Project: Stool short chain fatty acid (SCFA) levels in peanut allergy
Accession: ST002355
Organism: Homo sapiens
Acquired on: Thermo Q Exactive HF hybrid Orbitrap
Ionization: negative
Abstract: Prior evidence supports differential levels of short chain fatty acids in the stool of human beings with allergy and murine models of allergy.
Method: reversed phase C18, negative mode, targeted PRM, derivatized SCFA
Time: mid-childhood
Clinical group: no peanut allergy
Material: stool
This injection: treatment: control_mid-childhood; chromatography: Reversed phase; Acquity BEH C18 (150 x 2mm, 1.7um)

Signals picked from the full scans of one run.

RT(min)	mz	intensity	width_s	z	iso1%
6.82	251.090	6.5e3	5	-	-
6.82	393.893	6.3e3	3	-	-
6.82	464.869	6.0e3	2	-	-
6.82	196.921	5.9e3	5	-	-
6.82	183.102	5.8e3	1	-	-
6.83	299.113	7.4e3	3	-	-
6.84	249.032	9.3e3	2	-	-
6.84	155.143	7.0e3	3	-	-
6.84	365.140	6.9e3	8	-	-
6.85	285.051	6.5e3	2	-	-
6.85	384.875	6.0e3	5	-	-
6.86	238.871	7.3e3	9	-	-
6.86	198.922	7.3e3	8	-	-
6.87	230.111	9.7e3	10	-	-
6.87	242.875	8.5e3	11	-	-
6.87	181.931	7.2e3	6	-	-
6.87	362.902	1.5e4	4	-	-
6.87	165.930	8.9e3	63	-	-
6.87	437.848	7.0e3	19	-	-
6.87	297.095	7.0e3	9	-	-
6.87	345.864	6.2e3	10	-	-
6.87	463.896	1.1e4	7	-	-
6.87	243.956	1.1e4	10	-	-
6.87	385.880	1.1e4	66	-	-
6.88	277.097	2.2e4	6	-	-
6.88	288.936	2.0e4	143	-	-
6.88	384.884	1.8e4	7	-	-
6.88	364.877	1.3e4	136	-	-
6.88	325.862	1.1e4	15	-	-
6.88	366.875	9.4e3	55	-	-
6.88	187.060	9.2e3	65	-	-
6.89	332.922	2.2e4	5	-	-
6.89	293.030	2.0e4	6	-	-
6.89	482.127	1.8e4	4	-	-
6.89	311.002	1.7e4	5	-	-
6.89	391.897	1.6e4	9	-	-
6.89	379.922	1.5e4	6	-	-
6.89	312.084	1.5e4	3	-	-
6.89	313.000	1.3e4	4	-	-
6.89	363.869	1.0e4	35	-	-
6.89	156.065	7.3e3	43	-	-
6.89	242.057	2.3e4	21	-	-
6.89	153.052	2.0e4	4	-	-
6.89	160.914	1.5e4	3	-	-
6.89	185.006	1.3e4	11	-	-
6.89	349.994	1.2e4	5	-	-
6.89	180.929	1.1e4	4	-	-
6.89	252.074	1.6e4	4	-	-
6.89	345.182	1.2e4	3	-	-
6.89	430.928	1.1e4	13	-	-
6.89	462.186	9.8e3	2	-	-
6.89	424.018	8.5e3	3	-	-
6.89	359.035	7.5e3	2	-	-
6.90	317.024	1.7e4	3	-	-
6.90	251.006	1.2e4	4	-	-
6.90	313.029	1.0e4	3	-	-
6.91	331.040	1.5e4	4	-	-
6.91	494.001	2.2e4	5	-	-
6.91	305.000	1.7e4	5	-	-
6.91	269.103	1.7e4	15	-	-
6.91	389.024	1.7e4	5	-	-
6.91	239.053	1.5e4	5	-	-
6.91	251.148	1.4e4	4	-	-
6.91	197.081	1.4e4	39	-	-
6.91	237.956	1.4e4	4	-	-
6.91	224.638	1.3e4	2	-	-
6.91	289.120	1.2e4	3	-	-
6.92	231.087	2.1e4	34	-	-
6.92	169.091	1.6e4	4	-	-
6.92	171.102	1.6e4	12	-	-
6.92	244.897	1.5e4	3	-	-
6.92	218.970	1.3e4	5	-	-
6.92	286.969	1.2e4	9	-	-
6.92	309.041	2.0e4	19	-	-
6.92	313.990	1.6e4	6	-	-
6.92	265.030	1.5e4	3	-	-
6.92	271.119	1.4e4	22	-	-
6.92	181.015	1.2e4	8	-	-
6.92	254.905	1.2e4	5	-	-
6.92	356.924	1.2e4	24	-	-
6.92	185.042	1.1e4	12	-	-
6.92	383.017	1.1e4	4	-	-
6.92	430.860	1.1e4	21	-	-
6.92	365.067	9.6e3	7	-	-
6.93	174.996	1.8e4	6	-	-
6.93	415.985	1.8e4	5	-	-
6.93	321.903	1.4e4	40	-	-
6.93	159.981	1.3e4	3	-	-
6.93	295.028	1.8e4	6	-	-
6.93	211.091	1.8e4	4	-	-
6.93	277.876	1.7e4	3	-	-
6.93	155.873	1.6e4	4	-	-
6.93	275.906	1.4e4	6	-	-
6.93	358.861	1.4e4	3	-	-
6.93	339.908	1.3e4	27	-	-
6.93	218.934	1.1e4	18	-	-
6.93	182.896	1.0e4	8	-	-
6.93	306.049	2.2e4	4	-	-
6.93	352.995	1.9e4	4	-	-
6.93	292.870	1.4e4	16	-	-
6.93	351.901	1.2e4	6	-	-
6.93	176.816	9.2e3	7	-	-
6.94	245.160	1.6e4	68	-	-
6.94	200.985	1.5e4	132	-	-
6.94	282.936	1.3e4	59	-	-
6.94	183.102	1.0e4	24	-	-
6.94	239.935	1.0e4	6	-	-
6.94	162.019	9.9e3	5	-	-
6.94	190.887	9.4e3	36	-	-
6.94	198.079	8.0e3	43	-	-
6.94	312.935	8.0e3	19	-	-
6.94	267.848	1.6e4	67	-	-
6.94	224.882	1.3e4	66	-	-
6.94	180.929	1.2e4	5	-	-
6.94	245.103	1.1e4	18	-	-
6.94	250.144	1.1e4	67	-	-
6.94	337.889	9.1e3	65	-	-
6.94	169.050	8.3e3	50	-	-
6.94	173.045	7.5e3	12	-	-
6.95	218.320	1.3e4	1	-	-
6.95	245.046	1.0e4	2	-	-
6.95	469.913	9.9e3	5	-	-
6.95	273.134	9.7e3	14	-	-
6.95	326.187	8.2e3	3	-	-
6.95	152.045	7.4e3	2	-	-
6.95	433.836	6.1e3	5	-	-
6.95	174.914	1.6e4	5	-	-
6.95	316.874	1.1e4	15	-	-
6.95	411.854	1.0e4	3	-	-
6.95	202.960	8.2e3	67	-	-
6.95	432.865	7.8e3	5	-	-
6.95	298.083	7.8e3	12	-	-
6.96	332.937	1.2e4	4	-	-
6.96	216.928	1.1e4	3	-	-
6.96	334.934	9.9e3	2	-	-
6.96	183.027	9.3e3	8	-	-
6.96	452.872	8.6e3	3	-	-
6.96	181.931	8.3e3	46	-	-
6.96	324.942	7.1e3	5	-	-
6.96	265.927	7.1e3	29	-	-
6.96	160.914	1.5e4	3	-	-
6.96	255.033	1.2e4	32	-	-
6.96	308.958	1.0e4	2	-	-
6.96	288.914	9.1e3	46	-	-
6.96	225.113	8.6e3	21	-	-
6.96	212.886	6.9e3	5	-	-
6.96	170.870	6.4e3	1	-	-
6.97	306.961	2.4e4	3	-	-
6.97	269.085	9.6e3	17	-	-
6.97	154.989	9.5e3	32	-	-
6.97	235.861	8.6e3	10	-	-
6.97	393.893	6.6e3	4	-	-
6.97	197.807	6.2e3	1	-	-
6.98	413.200	1.4e4	2	-	-
6.98	160.841	1.1e4	40	-	-
6.98	400.909	1.0e4	9	-	-
6.98	223.902	1.0e4	65	-	-
6.98	219.862	8.5e3	51	-	-
6.98	247.890	8.2e3	11	-	-
6.98	315.864	7.9e3	4	-	-
6.98	175.060	7.1e3	25	-	-
6.98	385.049	6.8e3	6	-	-
6.98	200.940	6.6e3	3	-	-
6.98	312.172	7.4e3	2	-	-
6.98	385.133	6.1e3	8	-	-
6.98	197.922	5.9e3	2	-	-
6.99	311.045	8.4e3	6	-	-
6.99	165.930	6.4e3	5	-	-
6.99	283.064	9.1e3	35	-	-
6.99	243.087	8.9e3	21	-	-
6.99	189.870	7.6e3	8	-	-
6.99	199.002	6.0e3	7	-	-
7.00	180.929	1.0e4	8	-	-
7.00	295.881	5.9e3	18	-	-
7.00	285.051	1.2e4	28	-	-
7.00	387.876	6.2e3	3	-	-
7.00	437.848	5.8e3	5	-	-
7.01	215.009	1.9e4	1	-	-
7.01	247.923	1.8e4	67	-	-
7.01	362.874	1.3e4	67	-	-
7.01	255.822	1.3e4	64	-	-
7.01	187.873	1.1e4	62	-	-
7.01	267.887	8.5e3	22	-	-
7.01	183.914	8.1e3	3	-	-
7.01	287.905	7.5e3	4	-	-
7.01	366.930	7.1e3	7	-	-
7.01	369.861	6.7e3	2	-	-
7.01	219.845	6.2e3	3	-	-
7.01	168.948	6.0e3	2	-	-
7.01	176.900	5.8e3	3	-	-
7.01	323.900	5.7e3	4	-	-
7.01	174.914	1.7e4	8	-	-
7.01	403.878	7.4e3	32	-	-
7.02	249.074	2.3e4	26	-	-
7.02	160.914	1.4e4	2	-	-
7.02	213.055	1.1e4	4	-	-
7.02	377.867	9.4e3	64	-	-
7.02	187.060	8.9e3	2	-	-
7.02	335.150	9.4e3	12	-	-
7.03	168.948	7.5e3	22	-	-
